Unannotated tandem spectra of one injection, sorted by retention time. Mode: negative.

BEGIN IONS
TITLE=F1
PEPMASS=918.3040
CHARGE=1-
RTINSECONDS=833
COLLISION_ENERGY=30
78.9592 55
97.0270 52
97.0324 58
152.9954 56
180.9038 39
309.2798 117
312.2910 999
327.2339 55
332.7899 39
365.3432 64
381.2688 44
510.7737 46
597.8525 45
END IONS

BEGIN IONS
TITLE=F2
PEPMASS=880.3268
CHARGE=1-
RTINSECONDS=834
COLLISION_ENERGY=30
97.0325 20
121.0296 999
255.2331 12
281.2501 20
806.6266 12
END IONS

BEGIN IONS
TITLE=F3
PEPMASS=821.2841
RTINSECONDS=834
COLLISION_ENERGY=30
59.0137 180
60.0170 25
61.0181 44
61.9883 999
97.0258 11
97.0326 35
255.2333 22
256.2369 25
257.2397 15
281.2495 65
282.2525 64
283.2564 37
284.2594 15
747.5674 32
END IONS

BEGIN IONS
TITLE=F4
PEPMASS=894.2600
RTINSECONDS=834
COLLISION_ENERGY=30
78.9593 142
97.0302 104
121.0295 139
168.0427 130
224.0688 97
281.2494 294
283.2648 796
303.2334 684
309.2787 350
314.9492 61
329.2487 992
331.2641 287
563.2971 66
820.5867 999
END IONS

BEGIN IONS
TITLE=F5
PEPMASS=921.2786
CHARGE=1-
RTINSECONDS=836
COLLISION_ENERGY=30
97.0254 283
97.0321 999
476.1507 176
543.8832 185
552.8884 186
642.5404 166
650.6309 192
END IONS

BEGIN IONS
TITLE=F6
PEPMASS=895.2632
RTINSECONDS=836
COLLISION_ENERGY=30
75.0954 130
77.1016 134
97.0306 923
148.9360 140
281.2493 252
283.2645 524
284.2690 331
303.2331 341
304.2371 315
309.2802 256
310.2830 270
329.2480 826
330.2520 423
331.2648 240
332.2698 194
804.5536 183
821.5897 999
862.4761 177
END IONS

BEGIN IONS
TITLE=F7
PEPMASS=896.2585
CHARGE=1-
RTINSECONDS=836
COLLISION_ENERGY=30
85.0761 367
92.0518 322
97.0284 405
97.0346 296
164.0964 288
283.2638 490
305.2479 616
309.2828 543
330.2520 426
359.3329 340
563.6768 324
633.1425 359
822.5993 999
END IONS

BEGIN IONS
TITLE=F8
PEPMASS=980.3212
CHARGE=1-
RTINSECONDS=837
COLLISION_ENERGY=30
97.0315 13
121.0296 999
281.2497 10
END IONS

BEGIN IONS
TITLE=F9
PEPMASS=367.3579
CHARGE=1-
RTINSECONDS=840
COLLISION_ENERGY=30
367.3581 999
367.4529 7
END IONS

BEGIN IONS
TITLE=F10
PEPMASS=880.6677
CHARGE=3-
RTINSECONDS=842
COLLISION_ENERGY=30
255.2331 996
281.2484 12
283.2645 130
311.2952 12
331.2639 32
550.3857 29
568.3969 64
744.5711 12
806.6293 999
880.6696 22
END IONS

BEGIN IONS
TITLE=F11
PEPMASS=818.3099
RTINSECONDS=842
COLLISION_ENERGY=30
59.0137 999
78.9592 13
97.0267 18
97.0328 16
253.2176 17
255.2318 60
281.2485 152
312.2897 55
744.5491 43
END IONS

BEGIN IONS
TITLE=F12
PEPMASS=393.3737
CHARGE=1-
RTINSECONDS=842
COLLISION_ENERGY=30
393.3739 999
END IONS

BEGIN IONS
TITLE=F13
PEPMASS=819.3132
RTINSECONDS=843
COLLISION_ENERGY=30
59.0137 999
60.0171 73
78.9592 15
97.0291 42
168.0434 12
201.7954 12
253.2182 15
255.2338 60
256.2372 34
281.2487 144
282.2522 91
312.2911 20
313.2943 29
745.5530 60
END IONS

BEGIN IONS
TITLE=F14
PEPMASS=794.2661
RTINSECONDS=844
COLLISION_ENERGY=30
59.0135 163
78.9592 353
97.0273 188
97.0330 194
140.0120 261
255.2339 236
281.2489 589
283.2647 813
284.2686 639
285.2716 289
303.2328 305
305.2494 245
329.2500 768
330.2524 999
331.2570 550
333.2798 717
END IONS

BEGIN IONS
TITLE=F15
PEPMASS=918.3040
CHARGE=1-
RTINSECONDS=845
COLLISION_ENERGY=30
97.0289 334
97.0348 124
216.8241 81
312.2908 999
442.8864 76
END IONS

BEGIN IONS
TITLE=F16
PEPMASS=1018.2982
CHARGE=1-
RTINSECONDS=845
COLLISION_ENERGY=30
85.0840 78
97.0288 124
128.9097 66
192.8680 73
312.2905 999
938.8687 92
END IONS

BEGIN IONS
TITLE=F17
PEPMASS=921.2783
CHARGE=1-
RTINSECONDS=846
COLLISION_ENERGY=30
97.0323 999
152.9961 323
443.4535 247
577.3751 205
END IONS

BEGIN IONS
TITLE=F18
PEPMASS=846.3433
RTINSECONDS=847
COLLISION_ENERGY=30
59.0137 150
78.9592 19
168.0433 36
224.0696 28
255.2336 93
281.2487 999
283.2644 346
309.2800 146
508.3387 22
772.5889 346
END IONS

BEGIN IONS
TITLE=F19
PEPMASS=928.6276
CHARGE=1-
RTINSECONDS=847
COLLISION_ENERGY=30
97.0270 12
97.0321 17
102.8716 11
118.1101 11
141.0170 999
145.9345 12
281.2481 57
283.2667 22
325.7451 12
356.0526 14
417.3976 14
618.0440 15
END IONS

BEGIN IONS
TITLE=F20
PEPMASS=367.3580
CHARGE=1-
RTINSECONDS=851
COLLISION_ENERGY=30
72.3263 14
367.3581 999
END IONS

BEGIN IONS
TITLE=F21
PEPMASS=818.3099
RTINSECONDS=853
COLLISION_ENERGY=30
59.0137 999
97.0302 38
168.0430 12
253.2172 25
255.2331 79
267.2331 19
281.2485 252
283.2675 12
295.2649 24
312.2906 59
744.5620 69
END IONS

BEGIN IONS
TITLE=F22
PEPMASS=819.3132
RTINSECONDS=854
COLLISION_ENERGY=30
59.0137 999
60.0171 76
78.9592 12
97.0291 32
168.0431 14
253.2182 27
254.2212 11
255.2332 115
256.2363 54
267.2338 20
268.2367 11
281.2484 241
282.2525 172
295.2665 16
296.2664 11
312.2921 14
313.2955 25
745.5624 108
END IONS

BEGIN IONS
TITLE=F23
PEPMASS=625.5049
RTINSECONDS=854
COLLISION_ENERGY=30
59.0137 999
60.0035 79
97.0277 440
97.0345 146
130.0725 85
202.0738 149
202.0913 111
455.9596 122
565.5372 132
END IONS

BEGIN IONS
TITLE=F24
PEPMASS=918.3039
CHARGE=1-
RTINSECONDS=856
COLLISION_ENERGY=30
76.0274 76
78.9592 104
80.9588 74
87.9976 67
97.0289 412
121.0299 84
152.9964 120
217.2007 78
223.9218 68
255.8206 76
312.2910 999
333.6725 79
367.3591 321
467.0208 88
503.3459 97
528.2490 79
END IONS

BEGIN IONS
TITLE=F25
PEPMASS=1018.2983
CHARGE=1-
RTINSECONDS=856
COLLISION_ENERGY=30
97.0315 397
252.2186 89
312.2910 999
521.8678 83
725.7716 76
865.8901 82
END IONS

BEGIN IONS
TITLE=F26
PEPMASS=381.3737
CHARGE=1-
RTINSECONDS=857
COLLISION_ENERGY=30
72.7925 14
97.0290 8
381.3741 999
END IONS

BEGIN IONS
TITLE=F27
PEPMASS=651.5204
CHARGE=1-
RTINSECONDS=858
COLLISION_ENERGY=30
59.0137 999
68.8888 13
73.9098 17
78.9117 11
84.0385 14
97.0273 38
97.0338 21
220.1370 13
232.9745 20
244.9750 30
337.3306 41
524.5024 13
591.5545 61
END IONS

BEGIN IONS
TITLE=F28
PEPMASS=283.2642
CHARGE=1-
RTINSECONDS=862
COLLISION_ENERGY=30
97.0326 10
283.2643 999
END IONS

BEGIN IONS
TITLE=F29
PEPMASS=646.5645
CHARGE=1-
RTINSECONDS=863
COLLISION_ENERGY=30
59.0137 999
77.0119 23
78.0718 21
97.0263 50
97.0331 92
159.0956 22
273.0288 25
359.9803 24
425.3949 27
621.8904 23
643.2405 27
END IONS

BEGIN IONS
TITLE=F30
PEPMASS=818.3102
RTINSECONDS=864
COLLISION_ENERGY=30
59.0137 999
78.9591 11
97.0314 36
168.0433 13
253.2174 27
255.2333 102
281.2485 265
309.2794 14
312.2906 48
744.5557 71
758.6096 13
END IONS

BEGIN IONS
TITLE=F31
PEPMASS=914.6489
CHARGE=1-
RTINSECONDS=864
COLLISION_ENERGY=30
97.0270 22
97.0326 32
111.9395 15
141.0170 999
144.8451 13
217.7933 19
281.2490 36
294.7144 16
309.2802 27
312.8909 15
313.2057 15
624.1326 17
END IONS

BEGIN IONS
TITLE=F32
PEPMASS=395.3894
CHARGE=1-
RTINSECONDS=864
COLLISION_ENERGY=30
395.2837 7
395.3896 999
END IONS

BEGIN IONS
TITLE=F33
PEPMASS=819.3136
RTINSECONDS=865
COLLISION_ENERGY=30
59.0137 999
60.0171 66
78.9592 18
89.0053 12
97.0291 45
200.9507 20
253.2177 18
255.2333 92
256.2358 51
281.2489 234
282.2524 159
312.2910 16
313.2957 36
745.5550 108
759.6110 17
END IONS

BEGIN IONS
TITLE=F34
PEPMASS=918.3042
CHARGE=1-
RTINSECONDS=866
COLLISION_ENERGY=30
97.0298 933
201.1306 235
312.2917 999
367.3610 277
589.7733 217
END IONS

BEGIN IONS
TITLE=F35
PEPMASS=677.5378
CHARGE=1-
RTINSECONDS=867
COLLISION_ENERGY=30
59.0137 999
68.0437 19
97.0264 49
97.0332 61
314.9886 22
652.5010 23
660.4312 24
END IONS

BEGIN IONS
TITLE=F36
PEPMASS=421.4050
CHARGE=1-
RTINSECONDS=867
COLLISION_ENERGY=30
97.0310 24
339.2029 5
421.4051 999
END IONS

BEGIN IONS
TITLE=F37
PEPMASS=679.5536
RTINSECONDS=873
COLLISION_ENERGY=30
59.0137 999
235.2076 18
261.2221 17
262.2268 11
321.3154 10
322.3206 13
338.3428 13
339.3449 11
364.3582 43
365.3603 51
589.5775 11
619.5871 118
END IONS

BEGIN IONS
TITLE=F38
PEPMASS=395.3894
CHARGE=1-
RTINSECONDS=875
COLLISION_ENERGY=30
97.0285 14
395.3896 999
END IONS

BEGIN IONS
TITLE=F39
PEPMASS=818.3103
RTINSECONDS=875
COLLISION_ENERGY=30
59.0137 999
78.9593 15
97.0281 14
253.2174 33
255.2330 120
281.2486 292
312.2909 50
744.5552 85
END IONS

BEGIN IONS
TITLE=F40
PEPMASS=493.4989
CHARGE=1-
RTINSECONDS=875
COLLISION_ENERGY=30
79.9429 8
97.0275 11
97.0326 12
129.8462 9
168.0074 9
343.7089 9
444.3518 10
493.4989 999
END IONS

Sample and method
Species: Mus musculus
Mass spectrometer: Thermo Q Exactive Plus Orbitrap
Study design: Mouse N2A cells lacking Piezo1 were transfected with an empty tdTomato vector (mock), TMEM120A or TMEM120B. Lipid profiles were compared to test whether TMEM120A changes cellular lipid content, which could explain its inhibition of PIEZO2 channels.
Material: Neuro2A cells
Strain: N2A Piezo1 knockout cell line
Time: 48 hours after transfection
Method: negative ionization, reversed phase lipidomics
Run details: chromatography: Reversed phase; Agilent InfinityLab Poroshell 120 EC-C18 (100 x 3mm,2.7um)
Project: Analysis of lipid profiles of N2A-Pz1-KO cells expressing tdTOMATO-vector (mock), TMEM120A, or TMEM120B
